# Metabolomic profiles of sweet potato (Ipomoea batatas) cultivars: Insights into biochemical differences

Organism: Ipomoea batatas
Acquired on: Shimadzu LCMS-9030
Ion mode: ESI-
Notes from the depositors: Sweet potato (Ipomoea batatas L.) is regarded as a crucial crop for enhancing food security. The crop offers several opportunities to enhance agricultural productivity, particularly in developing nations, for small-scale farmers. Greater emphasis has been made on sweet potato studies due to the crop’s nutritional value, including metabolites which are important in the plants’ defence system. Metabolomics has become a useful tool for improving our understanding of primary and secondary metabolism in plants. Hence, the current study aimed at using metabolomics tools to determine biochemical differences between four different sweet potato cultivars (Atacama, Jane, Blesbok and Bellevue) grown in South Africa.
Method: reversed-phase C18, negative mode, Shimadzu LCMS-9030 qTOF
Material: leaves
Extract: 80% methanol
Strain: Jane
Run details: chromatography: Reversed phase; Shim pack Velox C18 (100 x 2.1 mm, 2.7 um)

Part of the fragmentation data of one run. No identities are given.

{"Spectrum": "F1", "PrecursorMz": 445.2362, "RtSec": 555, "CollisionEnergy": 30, "peakList": [[277.2152, 100]]}

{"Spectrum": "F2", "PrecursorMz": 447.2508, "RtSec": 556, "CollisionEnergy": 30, "peakList": [[279.2323, 100]]}

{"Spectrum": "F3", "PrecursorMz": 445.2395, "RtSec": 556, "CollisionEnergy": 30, "peakList": [[277.2205, 100]]}

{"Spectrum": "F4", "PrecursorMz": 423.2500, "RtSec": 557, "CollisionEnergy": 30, "peakList": [[255.2351, 100]]}

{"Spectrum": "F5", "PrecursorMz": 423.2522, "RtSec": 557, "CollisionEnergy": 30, "peakList": [[255.2312, 100]]}

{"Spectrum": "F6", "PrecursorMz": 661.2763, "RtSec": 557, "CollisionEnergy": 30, "peakList": [[152.9958, 100], [171.0065, 95], [661.2755, 63], [433.2394, 58], [255.2318, 32]]}

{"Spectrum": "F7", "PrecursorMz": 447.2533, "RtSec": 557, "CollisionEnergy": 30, "peakList": [[279.2327, 100]]}

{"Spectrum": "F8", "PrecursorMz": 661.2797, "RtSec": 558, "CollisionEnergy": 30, "peakList": [[152.9955, 100], [171.0070, 81], [433.2383, 47], [661.2751, 33], [255.2395, 16]]}

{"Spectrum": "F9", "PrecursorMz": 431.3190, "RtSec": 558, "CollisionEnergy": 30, "peakList": [[431.3186, 100], [117.0343, 77]]}

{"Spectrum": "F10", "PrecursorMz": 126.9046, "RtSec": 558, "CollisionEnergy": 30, "peakList": [[126.9033, 100]]}

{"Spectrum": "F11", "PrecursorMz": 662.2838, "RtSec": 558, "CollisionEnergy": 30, "peakList": [[152.9951, 100], [171.0061, 77]]}

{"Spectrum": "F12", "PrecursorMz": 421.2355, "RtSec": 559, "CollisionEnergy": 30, "peakList": [[185.0222, 100]]}

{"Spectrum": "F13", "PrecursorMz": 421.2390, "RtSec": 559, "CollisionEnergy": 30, "peakList": [[185.0222, 100]]}

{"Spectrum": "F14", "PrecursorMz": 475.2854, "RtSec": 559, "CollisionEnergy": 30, "peakList": [[307.2643, 100]]}

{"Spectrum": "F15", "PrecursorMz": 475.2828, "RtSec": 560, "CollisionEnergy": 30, "peakList": [[307.2627, 100]]}

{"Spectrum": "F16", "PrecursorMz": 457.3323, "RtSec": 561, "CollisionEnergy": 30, "peakList": [[385.3161, 100], [457.3322, 34], [117.0347, 25], [313.2572, 18], [295.2495, 10]]}

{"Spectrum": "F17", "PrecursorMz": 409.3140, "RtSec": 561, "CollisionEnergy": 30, "peakList": [[409.3120, 100]]}

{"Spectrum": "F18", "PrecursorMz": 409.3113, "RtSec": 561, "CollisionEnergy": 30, "peakList": [[409.3124, 100]]}

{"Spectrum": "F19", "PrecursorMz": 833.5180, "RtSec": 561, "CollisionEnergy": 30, "peakList": [[833.5152, 100]]}

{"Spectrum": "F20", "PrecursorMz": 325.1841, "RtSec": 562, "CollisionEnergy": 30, "peakList": [[325.1833, 100], [183.0121, 93]]}

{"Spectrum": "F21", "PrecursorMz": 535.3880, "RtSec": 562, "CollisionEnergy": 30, "peakList": [[484.6902, 100]]}

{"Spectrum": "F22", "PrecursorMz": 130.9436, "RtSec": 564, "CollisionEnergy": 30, "peakList": [[100.9340, 100]]}

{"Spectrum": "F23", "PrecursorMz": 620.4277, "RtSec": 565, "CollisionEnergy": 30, "peakList": [[216.2903, 100], [516.3856, 91]]}

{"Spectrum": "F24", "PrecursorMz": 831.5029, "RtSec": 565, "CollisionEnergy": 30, "peakList": [[831.5030, 100], [277.2550, 14]]}

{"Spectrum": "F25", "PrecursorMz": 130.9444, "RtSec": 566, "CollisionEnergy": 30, "peakList": [[100.9340, 100]]}

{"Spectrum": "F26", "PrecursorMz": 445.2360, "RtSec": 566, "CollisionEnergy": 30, "peakList": [[277.2172, 100]]}

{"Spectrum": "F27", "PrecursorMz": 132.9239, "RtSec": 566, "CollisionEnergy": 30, "peakList": [[100.9335, 100]]}

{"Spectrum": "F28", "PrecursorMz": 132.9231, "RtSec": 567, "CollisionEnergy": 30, "peakList": [[100.9301, 100]]}

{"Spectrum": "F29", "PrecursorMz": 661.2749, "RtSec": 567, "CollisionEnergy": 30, "peakList": [[152.9956, 100], [171.0062, 87], [433.2382, 48], [661.2753, 34], [255.2311, 29]]}

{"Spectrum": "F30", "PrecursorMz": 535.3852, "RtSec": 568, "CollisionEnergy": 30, "peakList": [[489.3844, 100]]}

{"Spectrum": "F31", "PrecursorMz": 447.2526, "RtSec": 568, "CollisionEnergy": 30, "peakList": [[279.2334, 100]]}

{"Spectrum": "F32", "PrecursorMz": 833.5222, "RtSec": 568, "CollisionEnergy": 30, "peakList": [[833.5202, 100]]}

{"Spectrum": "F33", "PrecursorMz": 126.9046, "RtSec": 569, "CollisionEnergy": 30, "peakList": [[126.9048, 100]]}

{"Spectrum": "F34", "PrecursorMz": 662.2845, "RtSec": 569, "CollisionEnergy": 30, "peakList": [[171.0053, 100], [152.9951, 55], [434.2409, 42], [662.2872, 38]]}

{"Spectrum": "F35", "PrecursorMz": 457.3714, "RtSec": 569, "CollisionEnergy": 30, "peakList": [[385.3142, 100], [457.3724, 27], [313.2568, 18], [285.0565, 4]]}

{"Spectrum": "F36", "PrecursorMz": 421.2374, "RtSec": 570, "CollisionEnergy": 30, "peakList": [[185.0218, 100]]}

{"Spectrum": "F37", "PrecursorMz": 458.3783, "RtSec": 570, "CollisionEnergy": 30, "peakList": [[386.3163, 100], [458.3752, 59]]}

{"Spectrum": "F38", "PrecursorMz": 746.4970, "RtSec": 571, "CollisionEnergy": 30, "peakList": [[710.5245, 100], [179.0531, 40]]}

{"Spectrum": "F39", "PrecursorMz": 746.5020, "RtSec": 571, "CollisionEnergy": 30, "peakList": [[710.5197, 100]]}

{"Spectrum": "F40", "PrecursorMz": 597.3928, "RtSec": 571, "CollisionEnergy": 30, "peakList": [[408.4725, 100]]}

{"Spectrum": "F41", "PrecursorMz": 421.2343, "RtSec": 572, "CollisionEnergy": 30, "peakList": [[185.0220, 100]]}

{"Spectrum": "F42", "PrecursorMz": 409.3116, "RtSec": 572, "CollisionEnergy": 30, "peakList": [[409.3106, 100]]}

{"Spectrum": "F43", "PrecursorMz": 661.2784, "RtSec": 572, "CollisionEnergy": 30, "peakList": [[171.0055, 100], [152.9956, 81], [255.2335, 46], [433.2374, 43], [661.2772, 30]]}

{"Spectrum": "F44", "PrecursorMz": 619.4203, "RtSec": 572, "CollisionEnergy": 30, "peakList": [[150.2915, 100]]}

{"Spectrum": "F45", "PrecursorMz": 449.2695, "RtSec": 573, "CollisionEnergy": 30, "peakList": [[281.2477, 100]]}

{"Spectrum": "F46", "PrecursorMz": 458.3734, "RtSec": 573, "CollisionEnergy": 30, "peakList": [[386.3186, 100], [458.3708, 59], [385.3147, 22], [313.2565, 13]]}

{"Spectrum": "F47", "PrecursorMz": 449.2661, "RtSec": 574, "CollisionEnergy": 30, "peakList": [[281.2476, 100]]}

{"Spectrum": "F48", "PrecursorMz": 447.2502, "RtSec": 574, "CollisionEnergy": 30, "peakList": [[279.2332, 100]]}

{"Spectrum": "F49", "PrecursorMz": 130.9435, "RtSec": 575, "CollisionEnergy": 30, "peakList": [[100.9339, 100]]}

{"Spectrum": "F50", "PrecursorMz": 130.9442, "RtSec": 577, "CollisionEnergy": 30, "peakList": [[100.9330, 100]]}

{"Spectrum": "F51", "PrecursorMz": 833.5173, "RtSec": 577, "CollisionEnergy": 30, "peakList": [[833.5182, 100], [391.2260, 14]]}
